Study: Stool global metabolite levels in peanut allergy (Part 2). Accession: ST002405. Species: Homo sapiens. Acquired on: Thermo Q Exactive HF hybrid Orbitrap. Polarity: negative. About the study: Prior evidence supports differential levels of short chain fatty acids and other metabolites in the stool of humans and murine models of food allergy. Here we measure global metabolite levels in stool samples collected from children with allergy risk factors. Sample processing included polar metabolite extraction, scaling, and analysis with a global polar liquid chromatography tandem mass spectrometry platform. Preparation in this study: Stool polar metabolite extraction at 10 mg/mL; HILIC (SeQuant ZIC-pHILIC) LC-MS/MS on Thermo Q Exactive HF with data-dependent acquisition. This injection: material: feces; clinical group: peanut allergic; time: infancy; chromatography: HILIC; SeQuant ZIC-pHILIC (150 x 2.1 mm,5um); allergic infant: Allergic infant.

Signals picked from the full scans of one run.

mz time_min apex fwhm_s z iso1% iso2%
134.960 11.25 6.2e4 28 - - -
211.036 11.25 5.1e4 7 - - -
355.088 11.25 4.9e4 17 - - -
95.013 11.25 4.8e4 13 - - -
243.018 11.28 2.8e5 12 - - -
98.024 11.28 8.6e4 14 - - -
266.088 11.28 7.9e4 20 - - -
300.039 11.28 5.9e4 30 - - -
90.027 11.28 5.8e4 57 - - -
234.044 11.28 5.4e4 11 - - -
217.030 11.28 4.7e4 13 - - -
366.109 11.28 4.2e4 10 - - -
119.034 11.30 2.5e5 33 - - -
382.135 11.30 2.0e5 35 - - -
115.039 11.30 7.8e4 40 - - -
173.008 11.30 7.5e4 12 - - -
153.016 11.30 6.9e4 28 - - -
262.093 11.30 6.2e4 17 - - -
305.074 11.30 5.5e4 18 - - -
228.081 11.30 5.1e4 8 - - -
215.114 11.30 4.8e4 12 - - -
205.071 11.30 4.8e4 33 - - -
245.028 11.30 4.8e4 14 - - -
311.099 11.30 4.5e4 23 - - -
231.062 11.30 4.2e4 11 - - -
88.025 11.32 2.1e5 10 - - -
571.199 11.32 1.5e5 14 1 28 -
189.053 11.32 1.1e5 20 - - -
142.050 11.32 9.9e4 37 - - -
161.009 11.32 8.1e4 13 - - -
111.008 11.32 6.7e4 11 - - -
80.011 11.32 4.6e4 21 - - -
89.009 11.32 4.4e4 15 - - -
314.077 11.32 4.2e4 14 - - -
93.000 11.32 3.9e4 11 - - -
246.062 11.35 7.6e4 22 - - -
157.050 11.35 5.3e4 10 - - -
146.057 11.35 5.0e4 8 - - -
91.039 11.35 4.8e4 17 - - -
174.986 11.35 4.5e4 8 - - -
350.109 11.35 4.1e4 12 - - -
450.129 11.37 1.8e5 21 1 23 -
267.099 11.37 1.7e5 14 - - -
377.120 11.37 1.4e5 18 1 17 -
508.153 11.37 7.3e4 18 - - -
210.038 11.37 7.2e4 18 - - -
418.096 11.37 6.0e4 7 - - -
92.021 11.37 5.7e4 28 - - -
75.008 11.37 5.5e4 16 - - -
122.024 11.37 5.1e4 5 - - -
178.071 11.37 5.1e4 12 - - -
472.158 11.37 4.7e4 15 - - -
335.053 11.37 3.9e4 11 - - -
141.016 11.39 1.0e5 10 - - -
129.055 11.39 6.5e4 16 - - -
187.446 11.39 6.4e4 11 - - -
188.669 11.39 6.1e4 13 - - -
134.960 11.39 5.7e4 11 - - -
326.052 11.39 4.5e4 11 - - -
93.034 11.41 1.3e5 33 - - -
233.066 11.41 1.1e5 18 - - -
677.300 11.41 1.0e5 16 1 34 -
207.989 11.41 8.6e4 15 - - -
125.006 11.41 6.8e4 9 - - -
103.039 11.41 6.5e4 41 - - -
79.956 11.41 5.2e4 15 - - -
123.981 11.44 2.6e5 13 - - -
142.050 11.44 8.5e4 13 - - -
342.097 11.44 4.9e4 14 - - -
209.045 11.46 1.8e5 16 - - -
124.032 11.46 1.5e5 11 - - -
271.004 11.46 1.5e5 18 - - -
143.107 11.46 1.3e5 21 - - -
163.999 11.46 1.3e5 15 - - -
175.024 11.46 9.8e4 7 - - -
167.997 11.46 7.0e4 13 - - -
325.125 11.46 4.9e4 10 - - -
231.098 11.46 4.6e4 13 - - -
167.043 11.46 4.2e4 7 - - -
96.969 11.49 1.1e5 32 - - -
254.078 11.49 5.0e4 12 - - -
126.011 11.49 4.2e4 11 - - -
367.172 11.49 4.0e4 8 - - -
266.071 11.51 1.5e5 22 - - -
343.124 11.51 1.4e5 26 1 16 -
468.139 11.51 8.5e4 15 1 12 -
90.027 11.51 6.0e4 28 - - -
80.011 11.51 5.8e4 15 - - -
123.901 11.51 4.9e4 15 - - -
91.039 11.51 4.4e4 9 - - -
135.066 11.51 4.4e4 13 - - -
175.024 11.53 1.3e5 6 - - -
189.040 11.53 1.0e5 35 - - -
141.016 11.53 7.8e4 11 - - -
265.083 11.53 5.7e4 13 - - -
117.074 11.53 4.0e4 8 - - -
223.108 11.55 2.0e5 15 1 13 -
115.076 11.55 8.9e4 25 - - -
219.051 11.55 4.9e4 24 - - -
466.123 11.55 4.2e4 14 - - -
134.960 11.55 4.1e4 13 - - -
95.979 11.58 9.5e4 21 - - -
214.048 11.58 4.4e4 11 - - -
383.100 11.58 4.2e4 8 - - -
153.016 11.58 3.9e4 11 - - -
216.051 11.60 1.8e5 26 - - -
166.054 11.60 1.0e5 14 - - -
250.093 11.60 8.8e4 15 - - -
462.102 11.60 8.2e4 17 - - -
115.076 11.60 6.7e4 24 - - -
94.963 11.60 5.3e4 35 - - -
251.077 11.62 2.0e5 13 - - -
271.061 11.62 1.5e5 11 - - -
164.071 11.62 1.5e5 27 - - -
293.042 11.62 1.2e5 13 - - -
143.107 11.62 1.2e5 6 - - -
121.029 11.62 1.2e5 35 - - -
237.061 11.62 8.7e4 17 - - -
348.091 11.62 8.2e4 12 - - -
111.019 11.62 7.0e4 5 - - -
96.976 11.62 6.3e4 17 - - -
126.055 11.62 6.0e4 16 - - -
115.039 11.62 5.3e4 37 - - -
191.019 11.62 5.3e4 19 - - -
174.986 11.62 4.2e4 10 - - -
218.030 11.62 4.2e4 8 - - -
117.018 11.62 4.1e4 12 - - -
326.109 11.65 2.8e5 13 - - -
267.072 11.65 2.3e5 23 - - -
234.062 11.65 1.4e5 13 - - -
186.077 11.65 1.3e5 10 - - -
246.044 11.65 1.2e5 17 - - -
354.086 11.65 1.2e5 13 - - -
211.024 11.65 1.1e5 16 - - -
129.038 11.65 7.5e4 16 - - -
103.998 11.65 7.3e4 9 - - -
129.055 11.65 6.0e4 16 - - -
199.170 11.65 5.5e4 47 - - -
302.055 11.65 5.2e4 10 - - -
217.035 11.65 4.9e4 6 - - -
462.092 11.67 1.4e5 14 - - -
529.189 11.67 1.2e5 17 1 34 -
117.055 11.67 9.9e4 28 - - -
337.063 11.67 9.6e4 16 - - -
490.178 11.67 7.5e4 12 - - -
119.034 11.67 7.4e4 11 - - -
204.033 11.67 7.4e4 10 - - -
94.996 11.67 6.1e4 30 - - -
286.060 11.67 5.5e4 14 - - -
173.056 11.67 5.4e4 7 - - -
145.661 11.67 5.4e4 17 - - -
258.038 11.67 4.9e4 11 - - -
135.065 11.67 4.8e4 8 - - -
262.057 11.67 4.8e4 13 - - -
90.027 11.67 4.6e4 6 - - -
208.020 11.67 4.3e4 9 - - -
214.058 11.67 4.3e4 13 - - -
131.045 11.67 4.3e4 15 - - -
145.977 11.67 4.2e4 11 - - -
102.073 11.67 4.2e4 14 - - -
341.048 11.67 4.1e4 12 - - -
147.042 11.70 2.5e5 14 - - -
110.984 11.70 1.8e5 16 - - -
472.168 11.70 1.2e5 14 1 10 -
223.028 11.70 1.1e5 14 - - -
190.035 11.70 7.4e4 17 - - -
488.161 11.70 6.3e4 12 - - -
355.089 11.70 5.1e4 14 - - -
146.072 11.70 4.7e4 13 - - -
318.130 11.70 4.7e4 8 - - -
146.431 11.70 4.6e4 16 - - -
178.072 11.70 4.4e4 6 - - -
102.037 11.70 4.0e4 5 - - -
145.628 11.72 1.3e5 13 - - -
146.464 11.72 1.3e5 13 - - -
406.129 11.72 9.0e4 11 - - -
327.093 11.72 8.3e4 17 - - -
165.019 11.72 6.8e4 11 - - -
76.969 11.72 6.7e4 26 - - -
74.990 11.72 5.0e4 17 - - -
240.051 11.72 4.9e4 11 - - -
286.105 11.72 4.7e4 9 - - -
202.003 11.75 2.3e5 17 - - -
409.157 11.75 2.2e5 11 1 9 -
222.044 11.75 2.1e5 17 - - -
278.088 11.75 1.1e5 21 - - -
331.046 11.75 1.1e5 13 - - -
96.977 11.75 6.5e4 9 - - -
252.018 11.75 6.4e4 13 - - -
89.038 11.75 5.1e4 28 - - -
103.998 11.75 4.8e4 15 - - -
100.039 11.75 4.6e4 8 - - -
110.985 11.78 1.4e5 8 - - -
269.088 11.78 6.0e4 13 - - -
202.054 11.78 4.7e4 17 - - -
438.684 11.78 4.7e4 10 - - -
159.077 11.78 4.2e4 16 - - -
102.036 11.78 4.1e4 16 - - -
290.070 11.80 2.0e5 15 - - -
300.349 11.80 1.4e5 18 - - -
343.075 11.80 7.1e4 11 - - -
103.039 11.80 6.7e4 8 - - -
117.018 11.80 6.2e4 13 - - -
193.017 11.80 5.9e4 10 - - -
87.044 11.84 1.3e5 44 - - -
186.040 11.84 1.2e5 25 - - -
117.055 11.84 7.7e4 8 - - -
101.060 11.84 6.8e4 23 - - -
343.995 11.84 6.1e4 11 - - -
357.076 11.84 5.8e4 20 - - -
135.029 11.84 5.1e4 15 - - -
172.072 11.84 4.6e4 14 - - -
174.586 11.84 4.4e4 11 - - -
173.497 11.84 4.4e4 14 - - -
93.000 11.84 4.3e4 28 - - -
634.221 11.86 2.4e5 14 1 29 -
131.071 11.86 1.4e5 11 - - -
300.352 11.86 1.3e5 11 - - -
690.331 11.86 1.2e5 19 - - -
96.969 11.86 1.2e5 19 - - -
175.037 11.86 1.0e5 15 - - -
166.054 11.86 1.0e5 36 - - -
159.030 11.86 9.8e4 15 - - -
171.138 11.86 8.1e4 29 - - -
94.963 11.86 5.3e4 14 - - -
461.140 11.86 5.2e4 17 - - -
279.084 11.86 4.5e4 15 - - -
310.060 11.86 4.2e4 9 - - -
281.248 11.86 4.2e4 14 - - -
76.969 11.86 4.1e4 29 - - -
301.065 11.88 2.3e5 9 - - -
245.078 11.88 1.4e5 17 - - -
181.014 11.88 6.6e4 6 - - -
283.105 11.88 5.3e4 16 - - -
317.064 11.88 3.9e4 22 - - -
93.033 11.90 1.3e5 32 - - -
159.029 11.90 8.0e4 20 - - -
291.120 11.90 6.4e4 12 - - -
88.025 11.90 6.0e4 31 - - -
395.141 11.90 5.5e4 6 - - -
96.975 11.90 5.1e4 17 - - -
135.044 11.90 4.5e4 12 - - -
187.024 11.93 2.2e5 17 - - -
923.288 11.93 7.4e4 31 1 54 -
100.039 11.93 5.2e4 16 - - -
691.335 11.93 5.0e4 10 - - -
116.048 11.93 4.9e4 13 - - -
135.066 11.93 4.8e4 15 - - -
87.008 11.96 2.7e5 6 - - -
187.987 11.96 1.4e5 15 - - -
87.044 11.96 1.1e5 34 - - -
160.061 11.96 1.0e5 15 - - -
117.055 11.96 8.6e4 17 - - -
129.055 11.96 6.6e4 15 - - -
220.028 11.96 5.9e4 9 - - -
264.019 11.96 5.8e4 8 - - -
321.094 11.96 5.2e4 15 - - -
294.041 11.96 4.3e4 15 - - -
216.012 11.98 1.7e5 14 - - -
143.107 11.98 1.2e5 14 - - -
515.173 11.98 1.2e5 13 - - -
132.390 11.98 9.4e4 14 - - -
134.960 11.98 7.3e4 15 - - -
432.174 11.98 6.7e4 13 - - -
295.067 11.98 6.3e4 11 - - -
115.003 12.01 2.3e5 14 - - -
133.027 12.01 1.4e5 12 - - -
85.028 12.01 1.4e5 14 - - -
103.039 12.01 1.3e5 12 - - -
114.019 12.01 1.1e5 22 - - -
131.670 12.01 9.6e4 11 - - -
115.076 12.01 7.5e4 10 - - -
329.060 12.01 7.3e4 12 - - -
88.054 12.01 5.8e4 24 - - -
89.043 12.01 5.8e4 35 - - -
363.033 12.01 5.2e4 15 - - -
303.014 12.01 5.0e4 6 - - -
691.315 12.01 4.7e4 20 - - -
146.082 12.03 2.4e5 12 - - -
322.078 12.03 2.0e5 14 1 10 -
224.023 12.03 1.6e5 12 - - -
251.003 12.03 1.3e5 12 - - -
218.012 12.03 1.1e5 12 - - -
98.024 12.03 1.0e5 14 - - -
372.114 12.03 8.2e4 14 - - -
254.034 12.03 6.7e4 8 - - -
352.996 12.03 6.7e4 11 - - -
90.027 12.03 6.7e4 17 - - -
196.022 12.03 6.0e4 21 - - -
194.004 12.03 5.5e4 9 - - -
619.294 12.03 5.5e4 12 - - -
77.945 12.03 5.0e4 12 - - -
70.698 12.03 4.6e4 8 - - -
117.074 12.06 8.7e4 9 - - -
156.064 12.06 7.8e4 14 - - -
74.012 12.06 6.5e4 10 - - -
100.039 12.06 6.2e4 13 - - -
114.935 12.06 5.1e4 16 - - -
128.071 12.06 5.0e4 16 - - -
562.198 12.06 4.8e4 7 - - -
87.017 12.06 4.7e4 8 - - -
112.039 12.09 2.6e5 14 - - -
144.066 12.09 6.9e4 12 - - -
361.089 12.09 6.9e4 7 - - -
237.036 12.11 2.7e5 10 - - -
188.056 12.11 2.3e5 13 - - -
191.019 12.11 1.9e5 16 - - -
111.008 12.11 1.6e5 13 - - -
304.104 12.11 1.1e5 18 - - -
248.023 12.11 8.4e4 10 - - -
661.183 12.11 6.3e4 10 1 28 -
75.008 12.11 5.9e4 14 - - -
234.169 12.11 5.6e4 21 - - -
101.060 12.11 5.5e4 9 - - -
92.021 12.11 5.1e4 18 - - -
80.011 12.11 4.9e4 9 - - -
89.043 12.11 4.8e4 23 - - -
148.061 12.11 4.7e4 7 - - -
365.066 12.11 4.3e4 7 - - -
259.013 12.13 2.5e5 18 - - -
217.083 12.13 2.4e5 18 - - -
96.969 12.13 1.1e5 22 - - -
662.215 12.13 1.1e5 25 - - -
108.041 12.13 8.5e4 9 - - -
95.979 12.13 7.5e4 92 - - -
75.008 12.13 6.6e4 10 - - -
207.051 12.13 6.1e4 14 - - -
297.098 12.13 6.1e4 13 - - -
205.071 12.13 5.9e4 17 - - -
98.966 12.13 5.6e4 14 - - -
248.078 12.13 4.8e4 5 - - -
642.186 12.13 4.8e4 12 - - -
98.024 12.13 4.7e4 22 - - -
118.050 12.13 4.6e4 15 - - -
592.210 12.13 4.5e4 10 - - -
486.971 12.13 4.4e4 17 - - -
96.976 12.13 4.2e4 9 - - -
159.077 12.13 4.2e4 9 - - -
89.008 12.13 4.0e4 23 - - -
409.135 12.16 1.2e5 18 - - -
154.998 12.16 7.9e4 8 - - -
162.048 12.16 6.3e4 15 - - -
239.077 12.16 5.2e4 9 - - -
677.300 12.16 4.3e4 9 - - -
117.041 12.18 3.0e5 5 - - -
101.023 12.18 1.6e5 21 - - -
129.507 12.18 1.3e5 9 - - -
93.034 12.18 1.3e5 13 - - -
550.163 12.18 6.7e4 6 - - -
91.039 12.18 6.5e4 7 - - -
307.126 12.18 5.7e4 6 - - -
89.039 12.18 4.9e4 20 - - -
94.996 12.18 4.2e4 21 - - -
247.093 12.20 2.6e5 14 - - -
228.171 12.20 2.5e5 18 1 14 -
193.035 12.20 7.2e4 11 - - -
111.019 12.20 5.7e4 17 - - -
236.077 12.20 5.2e4 16 - - -
748.198 12.20 4.6e4 9 - - -
233.078 12.20 3.9e4 9 - - -
183.066 12.23 2.2e5 12 - - -
389.106 12.23 1.2e5 15 - - -
151.039 12.23 9.7e4 12 - - -
159.004 12.23 9.0e4 15 - - -
129.055 12.23 6.2e4 11 - - -
250.093 12.23 5.8e4 4 - - -
533.172 12.23 4.7e4 11 - - -
307.103 12.23 4.4e4 9 - - -
113.023 12.26 1.7e5 23 - - -
274.105 12.26 1.4e5 10 - - -
130.022 12.26 1.2e5 7 - - -
175.085 12.26 6.6e4 8 - - -
349.184 12.29 1.5e5 10 - - -
121.029 12.29 1.4e5 28 - - -
147.010 12.29 1.2e5 24 - - -
357.104 12.29 1.0e5 10 - - -
367.124 12.29 9.8e4 19 - - -
975.340 12.29 9.4e4 17 - - -
300.349 12.32 2.9e5 9 - - -
196.070 12.32 2.2e5 15 - - -
143.107 12.32 1.4e5 46 - - -
128.992 12.32 1.4e5 16 - - -
129.507 12.32 1.2e5 19 - - -
73.017 12.32 4.6e4 18 - - -
77.944 12.32 4.6e4 18 - - -
107.879 12.32 4.2e4 10 - - -
77.859 12.32 4.1e4 16 - - -
184.486 12.32 4.0e4 18 - - -
605.194 12.34 2.5e5 16 1 14 -
302.056 12.34 2.1e5 13 - - -
253.056 12.34 1.7e5 7 - - -
148.065 12.34 1.5e5 9 - - -
337.024 12.34 1.5e5 16 - - -
174.129 12.34 1.4e5 16 - - -
117.033 12.34 1.3e5 13 - - -
322.126 12.34 1.1e5 8 - - -
202.987 12.34 9.8e4 13 - - -
96.227 12.34 4.6e4 16 - - -
92.020 12.34 4.5e4 37 - - -
121.786 12.34 4.2e4 17 - - -
